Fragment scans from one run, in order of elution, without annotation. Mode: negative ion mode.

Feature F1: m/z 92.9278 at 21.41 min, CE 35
peak	m/z	Abundance
1	52.9240	538
2	59.0134	686
3	65.0141	999

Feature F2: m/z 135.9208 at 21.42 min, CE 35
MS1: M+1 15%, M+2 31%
peak	m/z	Abundance
1	50.9793	94
2	56.1259	98
3	56.3826	118
4	61.9880	999
5	64.4215	124
6	86.3747	144
7	95.3195	114
8	102.4679	115
9	112.7512	107
10	113.7244	107

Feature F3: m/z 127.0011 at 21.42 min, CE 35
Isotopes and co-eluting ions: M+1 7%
peak	m/z	Abundance
1	50.5391	150
2	51.3232	130
3	51.6585	131
4	51.8815	117
5	52.8255	133
6	53.7188	139
7	55.7437	125
8	59.0135	999
9	76.3267	138
10	76.3299	137
11	87.0939	133
12	91.4364	125

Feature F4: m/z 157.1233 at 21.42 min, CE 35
peak	m/z	Abundance
1	59.0135	999

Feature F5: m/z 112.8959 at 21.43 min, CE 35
peak	m/z	Abundance
1	62.7784	601
2	68.9953	999
3	85.4929	815
4	90.5218	644
5	99.9190	633
6	100.9666	639
7	101.2960	703

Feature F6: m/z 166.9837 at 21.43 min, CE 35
peak	m/z	Abundance
1	66.8888	519
2	83.0767	561
3	90.0735	544
4	116.8509	600
5	136.0585	578
6	138.9518	999
7	145.8903	589
8	148.9727	994
9	149.9901	621
10	166.9829	833

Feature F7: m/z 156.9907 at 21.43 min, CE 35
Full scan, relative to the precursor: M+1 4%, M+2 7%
peak	m/z	Abundance
1	59.0135	999

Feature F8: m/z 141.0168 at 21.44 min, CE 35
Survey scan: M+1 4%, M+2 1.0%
peak	m/z	Abundance
1	59.0135	999

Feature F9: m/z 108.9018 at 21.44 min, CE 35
peak	m/z	Abundance
1	56.5517	747
2	62.3540	804
3	66.1483	977
4	67.9509	899
5	79.6450	935
6	79.7452	999

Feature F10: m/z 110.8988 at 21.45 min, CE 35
peak	m/z	Abundance
1	51.2610	936
2	55.6857	793
3	57.8856	763
4	64.7928	826
5	71.8194	940
6	81.1569	999
7	82.1233	871
8	102.7308	835

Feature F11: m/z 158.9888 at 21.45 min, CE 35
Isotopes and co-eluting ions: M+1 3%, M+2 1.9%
peak	m/z	Abundance
1	59.0135	999
2	60.9926	48
3	61.0176	47

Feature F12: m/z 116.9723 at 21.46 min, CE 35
peak	m/z	Abundance
1	55.8929	303
2	59.0133	999
3	60.3523	279
4	63.2974	334
5	80.2584	343
6	83.4056	316

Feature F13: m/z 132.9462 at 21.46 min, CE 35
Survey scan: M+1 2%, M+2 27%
peak	m/z	Abundance
1	50.8526	221
2	53.6935	257
3	55.0117	206
4	59.0134	999
5	75.4260	246
6	75.6870	256
7	92.3917	234

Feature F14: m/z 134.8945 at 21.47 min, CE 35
peak	m/z	Abundance
1	59.0135	488
2	60.9926	369
3	90.9353	326
4	99.9253	318
5	107.0353	293
6	107.0498	316
7	134.8940	999

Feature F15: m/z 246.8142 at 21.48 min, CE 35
peak	m/z	Abundance
1	61.9623	176
2	74.9555	180
3	96.0563	186
4	97.9098	193
5	108.9015	999
6	110.8985	569
7	175.0758	740
8	194.9267	193
9	198.9532	202

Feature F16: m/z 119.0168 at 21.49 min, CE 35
peak	m/z	Abundance
1	59.0135	999

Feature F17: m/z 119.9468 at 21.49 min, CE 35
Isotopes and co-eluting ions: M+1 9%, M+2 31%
peak	m/z	Abundance
1	59.0135	999
2	60.0168	66

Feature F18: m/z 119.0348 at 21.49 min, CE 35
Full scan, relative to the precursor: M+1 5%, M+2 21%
peak	m/z	Abundance
1	59.0135	999

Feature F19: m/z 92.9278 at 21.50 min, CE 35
peak	m/z	Abundance
1	63.0543	453
2	64.0062	585
3	65.0141	999
4	66.0932	427
5	81.9970	522

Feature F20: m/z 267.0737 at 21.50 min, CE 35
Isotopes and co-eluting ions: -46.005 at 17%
peak	m/z	Abundance
1	59.0280	321
2	62.9082	310
3	66.0577	269
4	77.0942	300
5	78.8817	299
6	84.8970	263
7	84.9566	285
8	97.8931	288
9	107.1161	265
10	135.0305	999
11	161.8762	306
12	176.8948	276
13	267.0741	298

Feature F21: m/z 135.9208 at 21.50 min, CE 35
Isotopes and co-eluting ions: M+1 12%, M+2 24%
peak	m/z	Abundance
1	61.0163	102
2	61.9881	999
3	71.1033	95

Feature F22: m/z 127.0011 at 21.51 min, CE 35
peak	m/z	Abundance
1	59.0135	999
2	62.8554	155
3	67.6436	175
4	67.6930	150
5	84.6393	167
6	85.5145	142
7	85.5174	150
8	111.6571	181

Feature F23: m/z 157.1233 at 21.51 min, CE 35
peak	m/z	Abundance
1	59.0135	999

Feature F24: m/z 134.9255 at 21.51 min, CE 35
peak	m/z	Abundance
1	59.0134	999
2	59.0775	471
3	61.8873	455
4	98.0820	501
5	99.9249	582
6	107.0496	736

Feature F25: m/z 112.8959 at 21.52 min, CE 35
peak	m/z	Abundance
1	51.4981	784
2	68.9953	999
3	75.8630	706
4	80.4258	634
5	80.7831	685
6	81.0735	706
7	81.3577	689
8	105.2449	744
9	108.8762	716

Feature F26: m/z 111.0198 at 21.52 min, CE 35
peak	m/z	Abundance
1	66.7241	909
2	74.2120	948
3	87.3134	917
4	94.9671	999

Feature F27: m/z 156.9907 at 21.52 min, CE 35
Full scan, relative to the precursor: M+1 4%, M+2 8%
peak	m/z	Abundance
1	59.0135	999

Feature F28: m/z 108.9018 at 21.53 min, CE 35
peak	m/z	Abundance
1	51.0047	819
2	51.2226	999
3	52.3758	824
4	53.0062	908
5	53.7552	929
6	57.4429	912
7	81.2096	857

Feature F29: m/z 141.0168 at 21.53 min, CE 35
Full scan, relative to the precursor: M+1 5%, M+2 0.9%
peak	m/z	Abundance
1	59.0135	999

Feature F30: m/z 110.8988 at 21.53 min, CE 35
peak	m/z	Abundance
1	50.0528	956
2	51.2620	999
3	57.1179	926
4	60.8476	762
5	75.5771	937
6	82.3690	939
7	99.9749	946

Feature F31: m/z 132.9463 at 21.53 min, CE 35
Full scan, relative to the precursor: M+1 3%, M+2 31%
peak	m/z	Abundance
1	54.9017	202
2	59.0135	999
3	62.0128	211
4	70.0914	184
5	89.9778	244

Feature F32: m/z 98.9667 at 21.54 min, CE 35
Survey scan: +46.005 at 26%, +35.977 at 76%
peak	m/z	Abundance
1	53.4293	228
2	53.4884	201
3	60.9928	999
4	65.0937	215
5	68.5306	209
6	78.1820	222
7	93.9665	223

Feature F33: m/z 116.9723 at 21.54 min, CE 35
peak	m/z	Abundance
1	73.0825	445
2	99.9251	999
3	109.0895	467

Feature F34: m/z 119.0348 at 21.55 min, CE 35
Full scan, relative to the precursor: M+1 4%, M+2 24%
peak	m/z	Abundance
1	59.0135	999

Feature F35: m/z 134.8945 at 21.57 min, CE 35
peak	m/z	Abundance
1	59.0135	264
2	99.8986	231
3	99.9250	298
4	107.0497	316
5	134.8941	999

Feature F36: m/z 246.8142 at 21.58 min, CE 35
peak	m/z	Abundance
1	76.1047	167
2	108.9015	999
3	110.8985	590
4	137.8552	206
5	150.1533	192
6	175.0759	475
7	176.0838	269

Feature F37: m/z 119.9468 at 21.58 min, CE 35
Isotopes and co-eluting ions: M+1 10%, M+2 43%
peak	m/z	Abundance
1	59.0135	999
2	60.0168	65

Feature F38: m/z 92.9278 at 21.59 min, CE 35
peak	m/z	Abundance
1	59.0134	999
2	61.0134	775
3	65.0141	852
4	68.9959	756

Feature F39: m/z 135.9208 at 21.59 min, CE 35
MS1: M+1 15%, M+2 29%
peak	m/z	Abundance
1	61.9880	999
2	79.0294	119
3	117.9500	108
4	124.9175	120

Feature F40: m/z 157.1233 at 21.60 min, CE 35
peak	m/z	Abundance
1	59.0135	999

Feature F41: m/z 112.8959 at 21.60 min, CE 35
peak	m/z	Abundance
1	52.3481	599
2	53.4687	639
3	58.1407	649
4	61.6103	868
5	67.9782	674
6	68.9954	999

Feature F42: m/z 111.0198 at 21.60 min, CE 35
peak	m/z	Abundance
1	51.1272	837
2	54.7812	755
3	56.9301	941
4	63.3859	780
5	66.2064	829
6	69.5611	775
7	79.2974	935
8	85.7541	999
9	99.4830	908
10	104.2844	877

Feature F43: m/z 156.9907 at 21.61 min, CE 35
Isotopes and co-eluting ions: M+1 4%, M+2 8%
peak	m/z	Abundance
1	59.0135	999

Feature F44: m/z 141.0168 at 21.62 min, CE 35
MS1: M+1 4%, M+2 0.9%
peak	m/z	Abundance
1	59.0135	999

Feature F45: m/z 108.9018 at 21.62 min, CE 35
peak	m/z	Abundance
1	57.4176	910
2	58.3373	949
3	74.8637	841
4	103.4635	999

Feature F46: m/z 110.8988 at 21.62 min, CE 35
peak	m/z	Abundance
1	55.1231	943
2	77.1443	846
3	79.4748	851
4	106.8850	999

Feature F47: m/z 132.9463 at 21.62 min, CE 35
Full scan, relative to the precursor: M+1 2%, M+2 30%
peak	m/z	Abundance
1	50.5389	176
2	53.2482	185
3	59.0135	999
4	62.2329	202
5	62.9088	182
6	80.2383	198
7	117.7713	216
8	120.4417	166
9	123.7609	195

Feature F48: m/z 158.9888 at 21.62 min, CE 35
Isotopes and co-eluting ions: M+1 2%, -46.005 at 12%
peak	m/z	Abundance
1	59.0135	999
2	60.9926	39
3	61.0176	38

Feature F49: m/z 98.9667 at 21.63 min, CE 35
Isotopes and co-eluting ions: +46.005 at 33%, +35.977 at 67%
peak	m/z	Abundance
1	60.9926	999

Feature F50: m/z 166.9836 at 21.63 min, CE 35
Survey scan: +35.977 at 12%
peak	m/z	Abundance
1	58.0659	591
2	74.9487	543
3	88.0337	533
4	138.9520	999
5	148.9726	909
6	153.0637	565

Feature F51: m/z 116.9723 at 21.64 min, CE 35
peak	m/z	Abundance
1	59.0133	996
2	73.0290	543
3	95.9067	452
4	99.9252	999

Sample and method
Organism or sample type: Vibrio cholerae
Acquired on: Thermo Fusion Orbitrap
Study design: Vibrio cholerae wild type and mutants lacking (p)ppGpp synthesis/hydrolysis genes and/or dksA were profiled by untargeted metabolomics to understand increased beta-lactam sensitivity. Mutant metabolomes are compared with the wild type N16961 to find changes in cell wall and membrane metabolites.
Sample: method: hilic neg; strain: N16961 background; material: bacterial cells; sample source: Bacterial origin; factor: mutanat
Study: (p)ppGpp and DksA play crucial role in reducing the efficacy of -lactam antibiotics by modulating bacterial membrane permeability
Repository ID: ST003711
